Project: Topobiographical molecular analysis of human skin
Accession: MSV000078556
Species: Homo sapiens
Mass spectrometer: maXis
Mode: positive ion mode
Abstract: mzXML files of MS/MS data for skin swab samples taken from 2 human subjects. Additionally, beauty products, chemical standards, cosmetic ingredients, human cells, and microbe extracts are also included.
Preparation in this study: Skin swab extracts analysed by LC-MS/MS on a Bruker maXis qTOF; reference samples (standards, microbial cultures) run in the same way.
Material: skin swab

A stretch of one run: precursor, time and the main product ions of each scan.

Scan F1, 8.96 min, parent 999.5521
mz | 183.147 | 242.868 | 279.171 | 280.158 | 295.179 | 319.744 | 336.795 | 337.105 | 338.108 | 339.104 | 371.101 | 611.419 | 645.421 | 663.448 | 664.446 | 685.437 | 686.433 | 687.453 | 690.435 | 691.893 | 827.412 | 943.681 | 982.680 | 999.556
INTENSITY | 3 | 3 | 4 | 3 | 4 | 3 | 5 | 100 | 15 | 5 | 3 | 4 | 3 | 3 | 3 | 16 | 5 | 6 | 3 | 3 | 4 | 4 | 3 | 6

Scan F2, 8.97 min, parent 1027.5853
mz | 125.096 | 233.179 | 243.100 | 343.148 | 365.135 | 366.138 | 367.140 | 368.138 | 383.133 | 384.145 | 439.209 | 459.363 | 488.308 | 495.276 | 496.284 | 497.265 | 547.388 | 552.966 | 663.440 | 685.432 | 685.499 | 686.434 | 687.445 | 705.425 | 726.356 | 1000.038 | 1027.578
INTENSITY | 5 | 6 | 7 | 5 | 100 | 11 | 5 | 4 | 6 | 6 | 5 | 5 | 5 | 4 | 5 | 3 | 5 | 5 | 7 | 15 | 5 | 9 | 6 | 5 | 6 | 5 | 7

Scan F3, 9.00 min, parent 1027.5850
mz | 122.079 | 123.114 | 136.006 | 151.071 | 151.152 | 200.861 | 217.120 | 273.062 | 277.175 | 309.276 | 337.116 | 364.662 | 365.133 | 366.138 | 367.138 | 386.209 | 387.899 | 389.185 | 435.272 | 495.267 | 519.292 | 551.326 | 552.327 | 664.454 | 664.952 | 685.431 | 686.429 | 690.430
INTENSITY | 3 | 3 | 4 | 4 | 3 | 4 | 3 | 4 | 3 | 3 | 4 | 3 | 100 | 27 | 4 | 3 | 4 | 4 | 4 | 3 | 4 | 4 | 3 | 5 | 4 | 11 | 4 | 3

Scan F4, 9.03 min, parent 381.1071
mz | 135.004 | 135.101 | 151.093 | 239.081 | 241.970 | 252.072 | 302.181 | 324.332 | 334.300 | 337.114 | 338.109 | 339.156 | 347.190 | 356.759 | 363.296 | 363.320 | 378.353 | 379.142 | 379.214 | 379.327 | 381.107
INTENSITY | 8 | 8 | 10 | 8 | 8 | 8 | 8 | 8 | 9 | 5 | 10 | 9 | 9 | 10 | 9 | 10 | 8 | 9 | 7 | 14 | 100

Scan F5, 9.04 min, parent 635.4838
mz | 117.091 | 173.152 | 174.993 | 186.105 | 211.092 | 283.266 | 291.135 | 298.151 | 325.193 | 334.871 | 337.104 | 345.223 | 366.147 | 465.382 | 538.798 | 617.452 | 621.442 | 626.973 | 627.475 | 627.984 | 632.548 | 632.596 | 632.960 | 633.025 | 633.449 | 633.465 | 633.477 | 635.485
INTENSITY | 7 | 16 | 7 | 7 | 9 | 7 | 7 | 7 | 12 | 7 | 7 | 7 | 12 | 7 | 7 | 12 | 7 | 16 | 7 | 7 | 11 | 8 | 7 | 10 | 13 | 8 | 20 | 100

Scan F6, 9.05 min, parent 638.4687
mz | 115.110 | 137.138 | 173.150 | 205.161 | 211.094 | 231.190 | 261.206 | 289.242 | 298.742 | 313.269 | 347.283 | 385.807 | 407.323 | 411.341 | 521.400 | 583.459 | 605.471 | 626.976 | 627.481 | 627.968 | 629.457 | 629.951 | 635.485 | 635.821 | 635.990 | 636.490 | 636.821 | 638.466
INTENSITY | 25 | 8 | 15 | 14 | 11 | 8 | 10 | 8 | 8 | 12 | 10 | 10 | 9 | 9 | 13 | 10 | 12 | 13 | 29 | 14 | 9 | 13 | 75 | 9 | 88 | 37 | 10 | 100

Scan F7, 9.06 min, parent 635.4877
mz | 115.110 | 173.153 | 175.128 | 211.091 | 231.191 | 233.174 | 269.716 | 283.260 | 289.237 | 293.130 | 328.251 | 337.108 | 365.137 | 397.207 | 413.371 | 487.315 | 617.457 | 626.977 | 627.475 | 628.478 | 629.453 | 629.966 | 630.458 | 631.962 | 632.576 | 633.450 | 633.491 | 635.488
INTENSITY | 3 | 9 | 4 | 4 | 7 | 4 | 4 | 6 | 6 | 3 | 4 | 4 | 3 | 3 | 3 | 4 | 6 | 13 | 14 | 3 | 5 | 7 | 4 | 3 | 6 | 3 | 4 | 100

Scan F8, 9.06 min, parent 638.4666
mz | 167.102 | 173.151 | 211.092 | 233.171 | 243.178 | 275.175 | 299.245 | 311.218 | 325.135 | 325.197 | 328.256 | 330.249 | 337.103 | 365.129 | 371.265 | 392.415 | 405.311 | 411.696 | 617.445 | 626.980 | 627.477 | 627.983 | 628.485 | 632.795 | 635.488 | 635.989 | 636.489 | 638.466
INTENSITY | 8 | 11 | 8 | 12 | 11 | 9 | 9 | 11 | 8 | 14 | 9 | 9 | 15 | 8 | 10 | 8 | 11 | 8 | 10 | 39 | 20 | 15 | 13 | 8 | 96 | 67 | 48 | 100

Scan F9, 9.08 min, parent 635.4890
mz | 115.074 | 115.110 | 117.095 | 173.152 | 175.133 | 231.194 | 233.175 | 283.264 | 289.237 | 298.736 | 328.266 | 328.753 | 356.793 | 357.280 | 365.129 | 369.272 | 386.291 | 405.323 | 626.971 | 627.476 | 627.975 | 628.484 | 629.961 | 632.471 | 632.510 | 632.574 | 633.457 | 635.491
INTENSITY | 2 | 4 | 4 | 10 | 4 | 4 | 5 | 3 | 3 | 5 | 3 | 2 | 2 | 2 | 2 | 2 | 2 | 2 | 18 | 10 | 6 | 3 | 3 | 2 | 2 | 3 | 4 | 100

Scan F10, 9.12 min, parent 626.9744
mz | 115.112 | 117.090 | 173.151 | 174.157 | 175.134 | 214.155 | 231.195 | 233.174 | 269.718 | 270.226 | 272.191 | 298.739 | 299.243 | 301.223 | 301.719 | 327.757 | 330.236 | 343.192 | 357.282 | 359.260 | 385.801 | 411.359 | 618.477 | 624.436 | 624.535 | 624.790 | 625.134 | 626.975
INTENSITY | 21 | 10 | 43 | 7 | 11 | 11 | 18 | 13 | 26 | 10 | 9 | 10 | 12 | 8 | 7 | 9 | 9 | 7 | 7 | 7 | 7 | 15 | 7 | 7 | 10 | 11 | 11 | 100

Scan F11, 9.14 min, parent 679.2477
mz | 283.263 | 335.179 | 337.103 | 338.107 | 339.106 | 365.135 | 366.137 | 367.140 | 663.448 | 676.609 | 677.505
INTENSITY | 7 | 2 | 38 | 10 | 3 | 100 | 23 | 3 | 3 | 3 | 3

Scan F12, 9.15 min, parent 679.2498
mz | 283.261 | 284.264 | 337.104 | 338.106 | 365.135 | 366.139 | 367.142 | 676.605 | 677.500
INTENSITY | 3 | 2 | 43 | 11 | 100 | 25 | 4 | 2 | 2

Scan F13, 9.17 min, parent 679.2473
mz | 267.161 | 283.261 | 337.104 | 338.107 | 365.136 | 366.138 | 367.139 | 676.608
INTENSITY | 4 | 8 | 56 | 16 | 100 | 30 | 5 | 2

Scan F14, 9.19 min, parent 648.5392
mz | 99.040 | 175.132 | 177.151 | 181.086 | 192.166 | 280.181 | 281.244 | 289.240 | 297.242 | 323.292 | 324.301 | 325.267 | 334.304 | 337.104 | 338.107 | 341.239 | 347.285 | 390.216 | 426.872 | 429.282 | 479.378 | 631.507 | 632.511 | 644.953 | 645.478 | 645.946 | 646.566 | 648.537
INTENSITY | 3 | 6 | 3 | 3 | 3 | 3 | 4 | 3 | 3 | 6 | 4 | 3 | 3 | 100 | 16 | 3 | 4 | 3 | 3 | 5 | 3 | 6 | 5 | 4 | 6 | 4 | 5 | 13

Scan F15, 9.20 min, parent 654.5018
mz | 102.062 | 117.090 | 137.117 | 151.113 | 171.177 | 174.158 | 227.200 | 308.211 | 309.163 | 309.282 | 313.193 | 337.103 | 338.106 | 338.962 | 339.114 | 343.220 | 361.232 | 363.255 | 371.239 | 379.270 | 402.255 | 408.326 | 445.283 | 622.480 | 651.536 | 652.518 | 652.902 | 654.498
INTENSITY | 6 | 7 | 6 | 7 | 6 | 5 | 6 | 6 | 10 | 8 | 10 | 100 | 41 | 6 | 11 | 10 | 15 | 6 | 16 | 6 | 6 | 6 | 7 | 6 | 10 | 6 | 8 | 19

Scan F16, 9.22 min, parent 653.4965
mz | 116.089 | 118.081 | 119.088 | 129.094 | 161.092 | 186.124 | 214.163 | 231.202 | 243.171 | 283.266 | 291.223 | 299.242 | 309.084 | 313.198 | 337.103 | 338.105 | 339.103 | 343.225 | 366.117 | 371.235 | 376.306 | 377.225 | 425.271 | 582.436 | 633.510 | 651.498 | 651.876 | 653.494
INTENSITY | 6 | 4 | 4 | 4 | 4 | 5 | 4 | 4 | 4 | 5 | 4 | 4 | 4 | 5 | 100 | 32 | 8 | 4 | 4 | 5 | 4 | 4 | 4 | 4 | 4 | 5 | 4 | 36

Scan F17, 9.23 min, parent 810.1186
mz | 103.079 | 115.111 | 117.092 | 132.988 | 137.110 | 157.117 | 159.135 | 163.082 | 173.153 | 175.135 | 283.262 | 284.268 | 305.178 | 309.185 | 325.210 | 345.198 | 365.134 | 370.165 | 448.309 | 481.354 | 603.406 | 667.491 | 801.618 | 806.582 | 807.070 | 808.049 | 808.555 | 810.112
INTENSITY | 12 | 19 | 11 | 12 | 12 | 17 | 10 | 11 | 37 | 20 | 55 | 19 | 10 | 12 | 11 | 11 | 28 | 11 | 11 | 12 | 11 | 11 | 11 | 15 | 11 | 11 | 29 | 100

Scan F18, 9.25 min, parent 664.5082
mz | 115.112 | 173.153 | 185.133 | 196.058 | 269.722 | 272.206 | 283.261 | 309.277 | 321.175 | 325.196 | 331.732 | 349.170 | 357.781 | 432.973 | 433.917 | 442.327 | 453.311 | 504.363 | 520.048 | 656.004 | 656.503 | 658.476 | 661.459 | 661.821 | 662.160 | 662.473 | 662.590 | 664.507
INTENSITY | 9 | 14 | 8 | 7 | 7 | 7 | 10 | 8 | 9 | 9 | 7 | 8 | 8 | 9 | 8 | 7 | 7 | 7 | 7 | 13 | 14 | 10 | 11 | 7 | 13 | 12 | 7 | 100

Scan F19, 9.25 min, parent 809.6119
mz | 115.113 | 117.090 | 122.088 | 173.152 | 174.140 | 174.159 | 193.118 | 215.103 | 227.208 | 231.195 | 279.230 | 283.264 | 284.268 | 327.282 | 336.762 | 365.137 | 366.141 | 385.799 | 801.617 | 804.965 | 805.696 | 806.562 | 806.589 | 806.605 | 806.698 | 807.460 | 807.684 | 809.614
INTENSITY | 13 | 26 | 8 | 15 | 7 | 12 | 7 | 7 | 7 | 17 | 11 | 66 | 11 | 12 | 9 | 18 | 11 | 9 | 22 | 9 | 8 | 17 | 10 | 11 | 9 | 8 | 8 | 100

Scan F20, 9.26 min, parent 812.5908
mz | 95.088 | 117.093 | 123.076 | 173.155 | 174.154 | 201.076 | 202.114 | 231.192 | 232.199 | 233.176 | 234.151 | 251.176 | 283.261 | 284.239 | 289.232 | 357.300 | 541.372 | 602.417 | 679.474 | 777.369 | 808.470 | 808.674 | 809.613 | 809.912 | 810.120 | 810.618 | 810.899 | 812.595
INTENSITY | 8 | 6 | 6 | 11 | 10 | 6 | 6 | 11 | 6 | 10 | 7 | 6 | 12 | 8 | 7 | 6 | 6 | 8 | 6 | 7 | 7 | 9 | 54 | 6 | 100 | 36 | 8 | 57

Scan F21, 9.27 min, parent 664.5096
mz | 115.112 | 117.092 | 173.152 | 175.126 | 231.191 | 233.174 | 241.201 | 243.179 | 269.713 | 291.215 | 299.242 | 351.122 | 365.136 | 371.244 | 388.275 | 411.359 | 444.365 | 623.458 | 655.997 | 656.502 | 656.999 | 657.497 | 658.478 | 659.467 | 661.483 | 661.831 | 662.499 | 664.508
INTENSITY | 7 | 7 | 8 | 3 | 6 | 7 | 3 | 3 | 4 | 3 | 3 | 3 | 3 | 3 | 2 | 3 | 3 | 3 | 15 | 4 | 7 | 3 | 4 | 3 | 4 | 3 | 3 | 100

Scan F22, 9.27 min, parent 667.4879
mz | 115.111 | 159.137 | 173.154 | 214.154 | 231.193 | 255.235 | 269.721 | 279.236 | 309.274 | 313.180 | 323.141 | 325.195 | 327.757 | 337.104 | 354.068 | 357.289 | 365.135 | 655.995 | 656.497 | 656.995 | 657.494 | 658.410 | 658.473 | 664.508 | 665.010 | 665.513 | 665.948 | 667.492
INTENSITY | 19 | 7 | 17 | 5 | 6 | 5 | 8 | 6 | 5 | 5 | 7 | 10 | 12 | 5 | 6 | 5 | 8 | 11 | 6 | 7 | 6 | 6 | 7 | 100 | 77 | 45 | 7 | 75

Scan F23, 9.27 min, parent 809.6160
mz | 115.110 | 117.095 | 133.084 | 171.102 | 175.129 | 233.175 | 283.263 | 284.272 | 307.261 | 365.130 | 366.239 | 377.203 | 405.323 | 432.340 | 471.359 | 485.340 | 516.342 | 557.341 | 801.601 | 805.561 | 805.662 | 806.410 | 806.522 | 806.593 | 807.528 | 807.600 | 808.053 | 809.610
INTENSITY | 10 | 16 | 12 | 7 | 11 | 7 | 35 | 14 | 7 | 27 | 7 | 7 | 9 | 7 | 7 | 7 | 7 | 7 | 7 | 9 | 9 | 8 | 9 | 11 | 8 | 7 | 8 | 100

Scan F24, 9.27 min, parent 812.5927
mz | 115.111 | 117.089 | 159.100 | 173.152 | 231.194 | 233.174 | 234.176 | 269.718 | 283.262 | 284.293 | 289.244 | 291.203 | 291.230 | 365.138 | 469.332 | 500.342 | 505.328 | 564.387 | 591.502 | 621.416 | 808.568 | 808.690 | 809.614 | 809.686 | 810.111 | 810.504 | 810.614 | 812.591
INTENSITY | 47 | 22 | 8 | 31 | 8 | 14 | 12 | 10 | 18 | 8 | 13 | 9 | 8 | 18 | 8 | 9 | 8 | 9 | 9 | 9 | 9 | 14 | 100 | 13 | 71 | 8 | 50 | 68

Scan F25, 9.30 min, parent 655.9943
mz | 117.092 | 141.091 | 173.153 | 175.131 | 231.193 | 233.176 | 243.176 | 261.142 | 269.721 | 270.219 | 283.265 | 289.237 | 298.739 | 307.242 | 307.751 | 327.758 | 337.104 | 338.107 | 339.109 | 347.275 | 363.251 | 366.132 | 379.246 | 401.229 | 402.231 | 643.468 | 653.519 | 655.999
INTENSITY | 22 | 18 | 69 | 43 | 49 | 19 | 30 | 18 | 17 | 26 | 18 | 20 | 27 | 23 | 24 | 22 | 73 | 61 | 70 | 31 | 19 | 18 | 20 | 39 | 18 | 19 | 28 | 100

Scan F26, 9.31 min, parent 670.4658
mz | 115.112 | 117.089 | 173.149 | 214.153 | 231.197 | 272.697 | 311.220 | 330.742 | 347.289 | 365.138 | 369.263 | 387.275 | 503.351 | 563.368 | 601.431 | 617.441 | 651.552 | 658.478 | 658.973 | 659.469 | 659.986 | 666.491 | 666.987 | 667.490 | 667.988 | 668.494 | 668.900 | 670.468
INTENSITY | 6 | 4 | 6 | 4 | 4 | 4 | 2 | 3 | 3 | 5 | 3 | 5 | 2 | 2 | 3 | 3 | 3 | 3 | 6 | 5 | 4 | 4 | 100 | 98 | 55 | 19 | 2 | 28

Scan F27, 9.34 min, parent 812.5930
mz | 115.111 | 117.091 | 173.152 | 175.135 | 207.131 | 231.197 | 233.176 | 283.262 | 284.264 | 289.240 | 290.238 | 291.216 | 347.283 | 356.785 | 365.134 | 371.235 | 414.816 | 485.341 | 499.345 | 679.458 | 775.554 | 801.095 | 802.097 | 809.614 | 810.117 | 810.618 | 810.701 | 812.596
INTENSITY | 7 | 7 | 17 | 6 | 5 | 7 | 9 | 17 | 5 | 4 | 4 | 7 | 4 | 4 | 5 | 4 | 6 | 4 | 5 | 3 | 4 | 5 | 4 | 61 | 100 | 46 | 5 | 57

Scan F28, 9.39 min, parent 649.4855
mz | 175.122 | 295.186 | 337.104 | 338.108 | 339.112 | 365.129 | 626.969 | 646.490 | 646.536 | 646.994 | 647.469 | 647.557 | 649.484
INTENSITY | 2 | 3 | 100 | 20 | 5 | 2 | 2 | 3 | 2 | 2 | 5 | 2 | 14

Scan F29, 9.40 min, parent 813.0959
mz | 115.110 | 116.115 | 117.089 | 173.152 | 174.158 | 231.195 | 232.200 | 233.171 | 269.718 | 283.263 | 284.262 | 289.234 | 290.244 | 365.135 | 366.133 | 371.243 | 801.606 | 804.111 | 809.613 | 810.117 | 810.264 | 810.617 | 810.699 | 810.920 | 811.120 | 811.241 | 811.498 | 813.098
INTENSITY | 6 | 3 | 6 | 18 | 7 | 4 | 4 | 4 | 5 | 6 | 3 | 3 | 4 | 14 | 5 | 3 | 4 | 3 | 85 | 100 | 3 | 56 | 6 | 4 | 45 | 3 | 3 | 69

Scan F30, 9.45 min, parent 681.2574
mz | 159.142 | 173.153 | 233.176 | 327.760 | 337.103 | 338.106 | 361.250 | 365.135 | 365.188 | 366.137 | 367.143
INTENSITY | 2 | 3 | 2 | 2 | 50 | 12 | 2 | 100 | 4 | 22 | 4

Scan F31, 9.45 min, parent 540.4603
mz | 99.044 | 100.088 | 129.055 | 131.087 | 133.100 | 142.096 | 149.093 | 158.101 | 175.109 | 177.090 | 193.120 | 194.125 | 211.131 | 212.134 | 213.137 | 250.251 | 251.260 | 261.119 | 281.304 | 282.277 | 406.829 | 463.365 | 473.429 | 504.482 | 522.489 | 523.483 | 537.525 | 538.434
INTENSITY | 11 | 5 | 8 | 7 | 12 | 5 | 7 | 4 | 6 | 4 | 20 | 7 | 100 | 14 | 4 | 10 | 5 | 6 | 5 | 6 | 5 | 5 | 5 | 6 | 12 | 5 | 6 | 5

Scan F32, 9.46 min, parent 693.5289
mz | 109.097 | 115.113 | 159.115 | 173.151 | 185.108 | 245.147 | 247.100 | 247.172 | 255.230 | 267.155 | 273.148 | 283.259 | 297.163 | 355.278 | 365.130 | 379.138 | 381.109 | 382.119 | 660.451 | 685.015 | 686.014 | 686.621 | 690.526 | 691.015 | 691.150 | 691.501 | 691.930 | 693.531
INTENSITY | 10 | 18 | 8 | 14 | 8 | 8 | 8 | 8 | 27 | 13 | 8 | 13 | 8 | 9 | 15 | 9 | 13 | 19 | 9 | 16 | 13 | 10 | 13 | 30 | 8 | 11 | 9 | 100

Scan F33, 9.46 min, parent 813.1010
mz | 115.109 | 117.089 | 133.103 | 173.153 | 175.134 | 231.197 | 233.173 | 283.262 | 284.262 | 290.236 | 290.728 | 298.735 | 369.255 | 429.280 | 444.269 | 469.901 | 603.407 | 807.725 | 809.612 | 809.694 | 810.114 | 810.615 | 811.122 | 811.252 | 813.093
INTENSITY | 18 | 13 | 5 | 29 | 12 | 16 | 14 | 8 | 7 | 6 | 5 | 6 | 6 | 7 | 7 | 6 | 5 | 6 | 75 | 9 | 100 | 70 | 40 | 5 | 77

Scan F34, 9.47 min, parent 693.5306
mz | 115.110 | 117.090 | 173.154 | 175.137 | 196.103 | 197.075 | 214.148 | 231.198 | 233.173 | 272.698 | 309.277 | 327.766 | 337.106 | 338.110 | 353.079 | 356.784 | 365.137 | 366.146 | 379.158 | 381.109 | 382.104 | 480.395 | 677.550 | 685.015 | 685.514 | 690.541 | 691.514 | 693.528
INTENSITY | 6 | 3 | 7 | 5 | 3 | 3 | 3 | 4 | 6 | 3 | 5 | 3 | 3 | 3 | 3 | 3 | 5 | 3 | 3 | 7 | 3 | 3 | 3 | 12 | 11 | 3 | 3 | 100

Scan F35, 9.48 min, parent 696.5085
mz | 115.076 | 115.111 | 159.140 | 173.153 | 175.131 | 231.194 | 234.176 | 261.707 | 269.718 | 270.221 | 309.281 | 337.095 | 381.108 | 385.795 | 543.372 | 652.374 | 685.021 | 685.515 | 686.025 | 687.490 | 688.022 | 689.766 | 692.829 | 693.530 | 693.866 | 694.030 | 694.535 | 696.507
INTENSITY | 4 | 7 | 5 | 15 | 5 | 9 | 5 | 4 | 7 | 5 | 11 | 4 | 8 | 5 | 4 | 4 | 13 | 19 | 5 | 6 | 7 | 4 | 4 | 100 | 4 | 55 | 37 | 65

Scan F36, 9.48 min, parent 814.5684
mz | 115.111 | 117.092 | 154.099 | 173.152 | 214.148 | 217.187 | 232.192 | 237.225 | 365.137 | 369.257 | 430.288 | 485.312 | 547.374 | 619.433 | 645.445 | 733.510 | 786.218 | 802.575 | 806.082 | 809.088 | 810.114 | 810.618 | 811.111 | 811.607 | 811.690 | 812.093 | 812.594 | 814.567
INTENSITY | 12 | 6 | 6 | 27 | 6 | 6 | 8 | 6 | 15 | 8 | 9 | 6 | 6 | 6 | 7 | 8 | 6 | 6 | 7 | 6 | 15 | 48 | 26 | 21 | 9 | 100 | 92 | 57

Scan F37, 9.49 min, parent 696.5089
mz | 115.111 | 117.089 | 173.154 | 174.153 | 175.132 | 231.196 | 269.718 | 281.245 | 282.265 | 308.240 | 309.280 | 379.153 | 381.103 | 429.286 | 487.329 | 561.399 | 621.429 | 679.464 | 685.016 | 685.519 | 686.031 | 687.014 | 687.503 | 693.529 | 694.032 | 694.531 | 694.620 | 696.510
INTENSITY | 9 | 4 | 17 | 6 | 4 | 6 | 6 | 4 | 3 | 3 | 8 | 4 | 6 | 3 | 3 | 3 | 3 | 4 | 7 | 7 | 5 | 4 | 3 | 100 | 68 | 38 | 3 | 57

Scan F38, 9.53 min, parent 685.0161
mz | 115.112 | 159.133 | 173.152 | 231.193 | 233.175 | 269.726 | 299.237 | 309.229 | 327.763 | 337.108 | 338.104 | 339.110 | 356.778 | 365.130 | 366.134 | 367.139 | 368.144 | 401.233 | 429.291 | 681.178 | 681.482 | 682.517 | 682.560 | 682.639 | 682.822 | 683.034 | 683.482 | 685.012
INTENSITY | 49 | 27 | 100 | 42 | 25 | 34 | 27 | 28 | 31 | 32 | 36 | 39 | 28 | 53 | 32 | 39 | 32 | 28 | 25 | 26 | 37 | 78 | 29 | 54 | 38 | 49 | 62 | 99

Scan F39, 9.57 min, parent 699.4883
mz | 115.111 | 173.152 | 174.157 | 185.135 | 231.195 | 243.174 | 272.696 | 302.216 | 309.275 | 343.153 | 360.183 | 369.260 | 561.395 | 687.494 | 687.988 | 688.503 | 695.541 | 696.008 | 696.509 | 697.012 | 697.512 | 697.610 | 699.489
INTENSITY | 3 | 6 | 3 | 3 | 3 | 3 | 2 | 2 | 3 | 2 | 2 | 2 | 2 | 3 | 3 | 4 | 2 | 68 | 100 | 43 | 21 | 2 | 26

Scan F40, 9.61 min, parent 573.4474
mz | 122.079 | 135.115 | 138.010 | 159.115 | 163.117 | 223.156 | 231.059 | 233.909 | 261.102 | 261.136 | 283.259 | 337.108 | 338.111 | 354.017 | 365.141 | 378.872 | 395.367 | 487.475 | 527.996 | 546.464 | 552.443 | 553.420 | 554.450 | 559.395 | 571.460 | 571.521 | 573.450
INTENSITY | 9 | 9 | 9 | 8 | 11 | 11 | 8 | 8 | 24 | 13 | 9 | 15 | 11 | 8 | 17 | 9 | 8 | 8 | 8 | 8 | 8 | 11 | 11 | 8 | 8 | 9 | 100

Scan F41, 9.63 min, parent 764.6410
mz | 101.056 | 115.072 | 115.115 | 159.114 | 175.131 | 223.134 | 231.213 | 244.168 | 269.719 | 271.167 | 271.246 | 283.262 | 284.264 | 289.232 | 297.088 | 307.257 | 309.235 | 323.295 | 429.295 | 447.308 | 451.388 | 487.318 | 561.357 | 747.579 | 748.601 | 760.626 | 762.205 | 762.642
INTENSITY | 11 | 12 | 18 | 10 | 21 | 10 | 10 | 10 | 10 | 10 | 11 | 100 | 16 | 14 | 10 | 16 | 11 | 22 | 14 | 11 | 10 | 16 | 13 | 12 | 14 | 11 | 10 | 13

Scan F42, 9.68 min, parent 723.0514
mz | 173.151 | 200.858 | 233.171 | 247.037 | 281.177 | 283.261 | 283.318 | 284.266 | 291.743 | 292.222 | 365.130 | 381.110 | 382.106 | 413.351 | 482.386 | 625.440 | 714.033 | 714.559 | 715.052 | 715.355 | 719.616 | 720.000 | 720.493 | 720.537 | 720.633 | 721.316 | 721.530 | 723.053
INTENSITY | 11 | 7 | 13 | 7 | 7 | 48 | 7 | 21 | 7 | 10 | 11 | 29 | 24 | 7 | 8 | 8 | 11 | 10 | 10 | 7 | 10 | 12 | 15 | 11 | 31 | 100 | 24 | 66

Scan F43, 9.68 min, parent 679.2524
mz | 141.115 | 283.261 | 337.104 | 338.104 | 365.135 | 366.137 | 367.140 | 377.230 | 676.606 | 677.581
INTENSITY | 2 | 4 | 42 | 12 | 100 | 30 | 7 | 3 | 3 | 2

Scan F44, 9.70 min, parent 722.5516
mz | 115.113 | 117.090 | 173.154 | 175.129 | 233.173 | 253.057 | 283.262 | 284.268 | 356.789 | 365.134 | 381.107 | 414.826 | 656.340 | 714.033 | 714.535 | 715.034 | 716.502 | 719.479 | 719.526 | 719.620 | 719.876 | 720.101 | 720.548 | 720.632 | 721.041 | 722.550
INTENSITY | 4 | 5 | 10 | 5 | 3 | 3 | 14 | 3 | 3 | 3 | 24 | 3 | 3 | 8 | 5 | 3 | 3 | 3 | 3 | 4 | 4 | 4 | 5 | 17 | 3 | 100

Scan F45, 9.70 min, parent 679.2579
mz | 115.108 | 283.260 | 298.735 | 307.262 | 337.103 | 338.107 | 339.106 | 365.134 | 366.139 | 367.144
INTENSITY | 3 | 4 | 2 | 2 | 49 | 12 | 3 | 100 | 37 | 4

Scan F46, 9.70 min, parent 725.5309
mz | 115.108 | 117.089 | 159.145 | 173.153 | 231.197 | 233.168 | 249.148 | 283.259 | 300.266 | 337.107 | 365.138 | 379.003 | 381.114 | 382.110 | 715.053 | 721.873 | 722.324 | 722.428 | 722.548 | 722.887 | 723.048 | 723.151 | 723.200 | 723.556 | 725.529
INTENSITY | 8 | 9 | 7 | 30 | 13 | 11 | 8 | 15 | 7 | 10 | 12 | 7 | 16 | 8 | 9 | 7 | 18 | 7 | 100 | 7 | 89 | 7 | 10 | 65 | 75

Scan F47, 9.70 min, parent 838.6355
mz | 101.096 | 115.113 | 117.088 | 163.079 | 173.152 | 174.157 | 201.166 | 221.116 | 223.149 | 227.198 | 231.197 | 291.213 | 292.198 | 292.276 | 307.255 | 310.289 | 311.290 | 311.321 | 337.094 | 365.130 | 371.236 | 450.868 | 834.592 | 835.160 | 835.711 | 835.948 | 836.594 | 838.636
INTENSITY | 9 | 27 | 13 | 10 | 26 | 10 | 11 | 10 | 11 | 14 | 14 | 10 | 11 | 15 | 10 | 16 | 21 | 10 | 14 | 19 | 14 | 10 | 14 | 10 | 14 | 10 | 14 | 100

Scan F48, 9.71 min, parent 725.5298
mz | 115.110 | 117.089 | 173.154 | 175.131 | 231.190 | 243.172 | 289.236 | 291.211 | 337.107 | 365.137 | 381.107 | 382.116 | 543.396 | 714.035 | 714.543 | 715.038 | 716.529 | 718.028 | 721.358 | 721.544 | 722.051 | 722.192 | 722.322 | 722.550 | 722.640 | 723.054 | 723.556 | 725.530
INTENSITY | 3 | 8 | 12 | 6 | 5 | 3 | 6 | 4 | 3 | 6 | 13 | 4 | 5 | 5 | 5 | 6 | 4 | 3 | 3 | 4 | 8 | 3 | 3 | 100 | 7 | 65 | 48 | 74

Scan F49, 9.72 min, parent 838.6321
mz | 97.062 | 115.110 | 117.090 | 133.100 | 173.154 | 174.137 | 227.201 | 231.195 | 233.174 | 267.028 | 290.237 | 309.284 | 366.134 | 411.385 | 522.827 | 618.429 | 640.400 | 805.874 | 829.669 | 830.629 | 834.688 | 835.570 | 835.855 | 836.557 | 836.603 | 836.754 | 837.130 | 838.634
INTENSITY | 8 | 21 | 15 | 8 | 36 | 9 | 22 | 17 | 8 | 9 | 12 | 9 | 10 | 8 | 9 | 9 | 8 | 8 | 8 | 9 | 10 | 10 | 9 | 9 | 12 | 13 | 12 | 100

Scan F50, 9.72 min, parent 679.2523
mz | 283.264 | 337.104 | 338.105 | 339.105 | 365.135 | 366.137 | 367.140 | 385.795 | 676.608 | 677.618
INTENSITY | 8 | 50 | 11 | 2 | 100 | 28 | 5 | 2 | 3 | 2

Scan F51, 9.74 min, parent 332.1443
mz | 105.033 | 106.035 | 121.101 | 128.062 | 129.990 | 148.965 | 149.059 | 150.062 | 151.065 | 231.174 | 251.164 | 262.107 | 295.191
INTENSITY | 25 | 4 | 3 | 2 | 2 | 3 | 100 | 11 | 2 | 2 | 2 | 3 | 4

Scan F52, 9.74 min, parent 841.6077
mz | 101.095 | 115.109 | 117.092 | 173.152 | 174.157 | 175.133 | 185.137 | 227.202 | 231.190 | 272.189 | 336.912 | 361.246 | 502.468 | 563.342 | 677.556 | 690.859 | 715.010 | 729.495 | 736.476 | 830.121 | 835.593 | 837.853 | 838.122 | 838.550 | 838.637 | 839.135 | 839.637 | 841.618
INTENSITY | 7 | 23 | 7 | 7 | 8 | 13 | 9 | 25 | 10 | 7 | 7 | 7 | 7 | 8 | 7 | 7 | 7 | 7 | 9 | 8 | 7 | 8 | 17 | 8 | 100 | 93 | 59 | 69

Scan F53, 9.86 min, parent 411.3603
mz | 95.082 | 105.067 | 107.082 | 135.002 | 141.113 | 160.082 | 163.110 | 175.106 | 191.184 | 218.205 | 243.935 | 244.976 | 245.222 | 267.155 | 273.023 | 275.202 | 275.279 | 296.895 | 325.167 | 329.068 | 352.865 | 379.360 | 395.390 | 409.291 | 409.396 | 411.361
INTENSITY | 8 | 10 | 8 | 10 | 9 | 8 | 8 | 5 | 10 | 9 | 6 | 8 | 8 | 8 | 8 | 8 | 8 | 11 | 9 | 9 | 8 | 9 | 9 | 9 | 9 | 100
